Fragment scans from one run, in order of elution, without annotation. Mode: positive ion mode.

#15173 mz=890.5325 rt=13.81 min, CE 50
           #  mass/charge          I %
           1     400.1636         36.7
           2     467.1849         37.3
           3     553.3065         44.6
           4     614.3223         45.1
           5     654.3537         70.6
           6     699.4042         45.2
           7     767.4448        100.0
           8     768.4482         53.5
           9     772.4225         46.9

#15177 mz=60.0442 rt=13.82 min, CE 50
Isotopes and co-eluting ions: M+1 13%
           #  mass/charge          I %
           1      40.2306          1.1
           2      42.0338          1.9
           3      43.0178         36.8
           4      60.0443        100.0

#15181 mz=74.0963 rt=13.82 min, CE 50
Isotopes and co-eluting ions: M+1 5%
           #  mass/charge          I %
           1      46.0650          9.9
           2      74.0963        100.0

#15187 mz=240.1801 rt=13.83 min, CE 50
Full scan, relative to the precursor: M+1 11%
           #  mass/charge          I %
           1      58.6811         81.1
           2      69.9556         89.8
           3      87.5949         93.1
           4      93.5541         89.8
           5      94.2090         88.5
           6      95.3608         81.3
           7      96.6158        100.0
           8     173.6102         83.7
           9     218.9491         89.9

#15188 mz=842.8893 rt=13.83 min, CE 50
           #  mass/charge          I %
           1     102.9833         17.5
           2     110.0712        100.0
           3     129.1022         48.3
           4     593.0042         19.0

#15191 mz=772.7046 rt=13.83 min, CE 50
           #  mass/charge          I %
           1     170.9930         93.0
           2     211.8412         83.4
           3     212.9246         78.7
           4     460.0005        100.0

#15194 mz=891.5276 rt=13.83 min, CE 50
           #  mass/charge          I %
           1     767.4397        100.0
           2     801.3820         97.0

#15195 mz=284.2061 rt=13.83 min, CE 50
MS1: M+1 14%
           #  mass/charge          I %
           1      53.4080         92.8
           2      55.4627         88.4
           3      94.8170         99.8
           4     174.8299         89.6
           5     186.5187        100.0

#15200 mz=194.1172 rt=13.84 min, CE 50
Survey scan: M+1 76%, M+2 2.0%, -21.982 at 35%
           #  mass/charge          I %
           1      58.0651         29.3
           2     107.0494         20.7
           3     135.0438        100.0
           4     194.1176         49.0

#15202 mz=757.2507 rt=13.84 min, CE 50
           #  mass/charge          I %
           1     462.0395         93.8
           2     681.0135        100.0
           3     690.0383         89.5

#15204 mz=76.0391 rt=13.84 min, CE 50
           #  mass/charge          I %
           1      42.8802        100.0
           2      48.3405         86.4

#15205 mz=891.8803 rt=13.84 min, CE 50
           #  mass/charge          I %
           1     110.0712        100.0
           2     120.0808         35.7
           3     129.1027         43.7
           4     429.4898         12.2

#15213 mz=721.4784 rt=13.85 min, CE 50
           #  mass/charge          I %
           1     721.5298        100.0
           2    3393.2717         67.7

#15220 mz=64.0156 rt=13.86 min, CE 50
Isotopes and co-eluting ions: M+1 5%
           #  mass/charge          I %
           1      40.2117         83.1
           2      47.5967         75.7
           3      55.3155        100.0

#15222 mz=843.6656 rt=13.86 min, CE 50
           #  mass/charge          I %
           1     479.2166         92.1
           2     653.3043        100.0
           3     841.8942         90.6

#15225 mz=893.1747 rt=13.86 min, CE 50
           #  mass/charge          I %
           1     495.6584        100.0

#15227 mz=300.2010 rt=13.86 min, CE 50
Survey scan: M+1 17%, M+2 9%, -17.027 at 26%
           #  mass/charge          I %
           1      53.4379         80.0
           2      56.2259         92.5
           3      57.4015         77.0
           4     228.4322        100.0
           5     264.1542         83.9

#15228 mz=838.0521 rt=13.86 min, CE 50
           #  mass/charge          I %
           1     146.9404         70.3
           2     469.3171        100.0
           3     516.3959         73.2

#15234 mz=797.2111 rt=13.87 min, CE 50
           #  mass/charge          I %
           1     693.3770         78.8
           2     760.4377        100.0
           3     767.4425         85.8

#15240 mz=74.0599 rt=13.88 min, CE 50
           #  mass/charge          I %
           1      46.0651        100.0
           2      74.0603          7.2

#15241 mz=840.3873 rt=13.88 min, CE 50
           #  mass/charge          I %
           1     110.0711        100.0
           2     129.1026         36.8
           3     334.8615          9.4
           4     369.2198         10.1

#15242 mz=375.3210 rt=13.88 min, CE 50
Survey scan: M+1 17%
           #  mass/charge          I %
           1      76.9204         83.4
           2     158.1450         88.5
           3     193.0051         88.4
           4     228.4221        100.0

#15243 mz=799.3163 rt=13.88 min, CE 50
           #  mass/charge          I %
           1     534.6373        100.0

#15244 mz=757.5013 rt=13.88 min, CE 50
           #  mass/charge          I %
           1     600.6358         91.0
           2     654.3464        100.0

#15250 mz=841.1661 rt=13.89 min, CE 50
           #  mass/charge          I %
           1     467.1947         61.9
           2     593.3287         64.6
           3     693.3891         73.8
           4     767.4328        100.0

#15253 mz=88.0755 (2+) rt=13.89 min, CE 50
           #  mass/charge          I %
           1      43.0178         18.7
           2      58.6508          7.8
           3      70.0650         47.9
           4      76.9355          9.5
           5      88.0757        100.0
           6     141.8106          8.2

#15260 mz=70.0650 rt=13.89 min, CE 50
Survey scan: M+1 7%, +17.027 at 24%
           #  mass/charge          I %
           1      56.5251          8.9
           2      70.0650        100.0

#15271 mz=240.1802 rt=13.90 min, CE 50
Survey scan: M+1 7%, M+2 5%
           #  mass/charge          I %
           1      53.3785        100.0
           2      57.2692         81.4
           3      71.3412        100.0
           4      94.6931         90.4

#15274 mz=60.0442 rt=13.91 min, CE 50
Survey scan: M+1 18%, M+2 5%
           #  mass/charge          I %
           1      42.0338          1.8
           2      43.0178         42.7
           3      51.0177          0.9
           4      60.0443        100.0

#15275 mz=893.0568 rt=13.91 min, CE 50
           #  mass/charge          I %
           1    1052.2178         83.4
           2    2571.9680        100.0
           3    3779.4924         96.6

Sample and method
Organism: Homo sapiens (uninfected)
Instrument: Thermo Orbitrap Exploris 240
Dose: 41 µM
Health: uninfected
Time: 8 h
Material: red blood cells
This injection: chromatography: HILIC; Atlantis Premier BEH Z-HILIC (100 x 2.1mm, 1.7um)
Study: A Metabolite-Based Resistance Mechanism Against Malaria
